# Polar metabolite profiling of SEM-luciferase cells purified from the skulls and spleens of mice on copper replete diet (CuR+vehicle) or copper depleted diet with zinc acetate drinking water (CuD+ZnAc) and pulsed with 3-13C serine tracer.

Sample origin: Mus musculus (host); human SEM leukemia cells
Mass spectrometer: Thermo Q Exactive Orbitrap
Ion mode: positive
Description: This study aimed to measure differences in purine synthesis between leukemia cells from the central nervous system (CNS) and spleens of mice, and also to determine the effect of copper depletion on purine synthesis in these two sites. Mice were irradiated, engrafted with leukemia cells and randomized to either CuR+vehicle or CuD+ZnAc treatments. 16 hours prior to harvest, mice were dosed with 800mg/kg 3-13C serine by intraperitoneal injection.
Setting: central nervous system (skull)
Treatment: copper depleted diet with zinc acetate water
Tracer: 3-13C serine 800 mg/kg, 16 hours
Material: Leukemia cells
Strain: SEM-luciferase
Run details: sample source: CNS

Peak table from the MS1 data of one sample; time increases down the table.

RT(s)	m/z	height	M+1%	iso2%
301	650.434	2.4e5	-	-
301	148.042	2.2e5	-	-
301	545.996	2.2e5	-	-
301	192.137	2.2e5	-	-
301	491.954	2.1e5	-	-
301	794.575	1.8e5	-	-
301	102.091	1.8e5	-	-
301	123.080	1.6e5	-	-
301	213.097	1.6e5	-	-
301	202.107	1.6e5	-	-
301	310.099	1.6e5	-	-
301	362.141	1.6e5	-	-
301	155.106	1.5e5	-	-
301	72.050	1.4e5	-	-
301	242.170	1.3e5	-	-
302	118.065	1.2e6	-	-
302	118.122	5.0e5	-	-
302	87.026	2.8e5	-	-
302	772.589	2.2e5	-	-
302	380.318	1.9e5	-	-
302	512.383	1.8e5	-	-
302	290.259	1.7e5	-	-
302	381.152	1.6e5	-	-
302	256.221	1.6e5	-	-
302	267.188	1.6e5	-	-
302	370.313	1.5e5	-	-
302	184.073	1.2e5	-	-
303	153.057	2.9e5	-	-
303	137.065	2.0e5	-	-
303	324.276	1.6e5	-	-
303	419.091	1.6e5	-	-
303	834.570	1.5e5	-	-
303	283.029	1.4e5	-	-
305	73.076	8.2e5	-	-
305	101.071	7.6e5	-	-
305	150.052	4.3e5	-	-
305	143.072	2.9e5	-	-
305	371.210	2.3e5	-	-
305	227.099	2.1e5	-	-
305	122.071	2.0e5	-	-
305	166.107	1.9e5	-	-
305	421.313	1.5e5	-	-
305	283.181	1.4e5	-	-
305	209.090	1.3e5	-	-
305	337.315	1.3e5	-	-
306	858.402	3.3e5	-	-
306	267.076	1.7e5	-	-
306	109.101	1.3e5	-	-
307	844.407	6.5e5	-	-
307	119.085	1.5e5	-	-
307	158.082	1.2e5	-	-
308	138.091	2.0e5	-	-
308	261.061	1.9e5	-	-
308	203.061	1.9e5	-	-
308	815.435	1.6e5	-	-
308	133.079	1.4e5	-	-
308	420.946	1.4e5	-	-
308	242.207	1.2e5	-	-
309	517.007	1.5e5	-	-
309	333.286	1.3e5	-	-
310	175.147	2.0e5	-	-
310	368.297	1.7e5	-	-
310	297.123	1.3e5	-	-
311	203.102	5.0e5	-	-
311	831.429	1.7e5	-	-
311	150.066	1.6e5	-	-
311	431.359	1.5e5	-	-
311	186.112	1.4e5	-	-
311	763.565	1.3e5	-	-
313	150.065	3.4e5	-	-
313	147.076	1.4e5	-	-
313	219.054	1.3e5	-	-
314	138.054	9.8e5	-	-
314	170.117	1.9e5	-	-
314	723.479	1.6e5	-	-
314	747.575	1.2e5	-	-
315	239.134	2.1e5	-	-
316	222.094	1.3e6	8	-
316	112.050	1.0e6	-	-
316	121.068	8.7e5	-	-
316	157.169	5.3e5	-	-
316	209.199	3.3e5	-	-
316	138.076	2.8e5	-	-
316	97.076	2.2e5	-	-
316	461.181	1.4e5	-	-
316	102.058	1.3e5	-	-
316	796.510	1.3e5	-	-
317	516.004	5.7e5	-	-
317	203.137	2.7e5	-	-
317	314.170	1.7e5	-	-
317	269.203	1.5e5	-	-
318	244.087	6.4e5	-	-
318	204.132	4.6e5	-	-
318	72.044	3.6e5	-	-
318	224.110	1.6e5	-	-
318	753.487	1.2e5	-	-
318	336.297	1.2e5	-	-
319	84.044	5.6e5	-	-
319	90.055	4.1e5	-	-
319	306.087	2.1e5	-	-
319	188.127	1.8e5	-	-
319	150.112	1.7e5	-	-
319	426.346	1.6e5	-	-
319	180.101	1.6e5	-	-
319	350.289	1.4e5	-	-
319	310.099	1.2e5	-	-
322	158.117	2.2e5	-	-
322	146.044	1.4e5	-	-
322	150.064	1.4e5	-	-
322	288.193	1.3e5	-	-
323	281.130	2.7e5	-	-
323	792.573	1.4e5	-	-
323	89.115	1.2e5	-	-
323	420.296	1.2e5	-	-
324	750.375	2.3e5	-	-
324	134.081	1.8e5	-	-
324	294.106	1.6e5	-	-
324	439.357	1.2e5	-	-
325	103.058	8.5e5	-	-
325	159.076	2.3e5	-	-
325	120.069	1.3e5	-	-
325	102.051	1.2e5	-	-
326	196.096	1.4e5	-	-
326	116.143	1.3e5	-	-
328	204.085	8.9e5	-	-
328	192.049	8.0e5	-	-
328	275.080	6.0e5	-	-
328	547.976	5.9e5	-	-
328	257.071	5.0e5	-	-
328	186.075	4.7e5	-	-
328	112.086	3.4e5	-	-
328	74.023	3.3e5	-	-
328	174.039	2.9e5	-	-
328	249.102	2.7e5	-	-
328	122.071	2.4e5	-	-
328	215.064	1.9e5	-	-
328	212.089	1.8e5	-	-
328	217.115	1.8e5	-	-
328	155.081	1.8e5	-	-
328	250.086	1.6e5	-	-
328	149.059	1.5e5	-	-
328	130.061	1.4e5	-	-
328	452.903	1.3e5	-	-
328	228.228	1.3e5	-	-
328	153.065	1.3e5	-	-
329	294.072	1.2e6	-	-
329	410.051	1.1e6	-	-
329	233.072	1.0e6	11	-
329	276.062	9.4e5	-	-
329	118.082	8.8e5	-	-
329	143.081	7.3e5	-	-
329	201.086	5.8e5	-	-
329	240.046	5.1e5	-	-
329	221.110	3.7e5	-	-
329	167.081	3.3e5	-	-
329	160.017	2.9e5	-	-
329	156.076	2.3e5	-	-
329	97.076	2.2e5	-	-
329	210.059	2.0e5	-	-
329	202.070	1.8e5	-	-
329	214.069	1.8e5	-	-
329	258.210	1.6e5	-	-
329	166.071	1.6e5	-	-
329	305.145	1.5e5	-	-
329	149.070	1.4e5	-	-
329	252.102	1.4e5	-	-
329	109.101	1.4e5	-	-
329	386.143	1.3e5	-	-
329	140.068	1.3e5	-	-
329	184.060	1.3e5	-	-
329	298.085	1.2e5	-	-
329	419.091	1.2e5	-	-
332	149.100	3.1e5	-	-
332	198.087	2.1e5	-	-
332	205.117	1.5e5	-	-
333	152.056	6.2e5	-	-
333	84.080	4.0e5	-	-
333	176.127	3.2e5	-	-
333	461.181	1.3e5	-	-
337	182.190	5.0e5	-	-
337	211.179	1.7e5	-	-
337	232.077	1.3e5	-	-
338	244.073	2.2e5	-	-
338	752.374	1.2e5	-	-
339	125.090	1.4e5	-	-
340	118.081	8.1e5	-	-
340	219.094	6.1e5	-	-
340	134.117	2.8e5	-	-
340	126.054	1.9e5	-	-
340	102.091	1.2e5	-	-
340	234.144	1.2e5	-	-
341	146.980	7.9e5	-	-
341	410.051	5.3e5	-	-
341	118.095	1.5e5	-	-
341	772.588	1.3e5	-	-
341	483.379	1.2e5	-	-
341	527.402	1.2e5	-	-
342	118.082	6.9e5	-	-
342	282.110	5.9e5	-	-
342	185.164	5.9e5	-	-
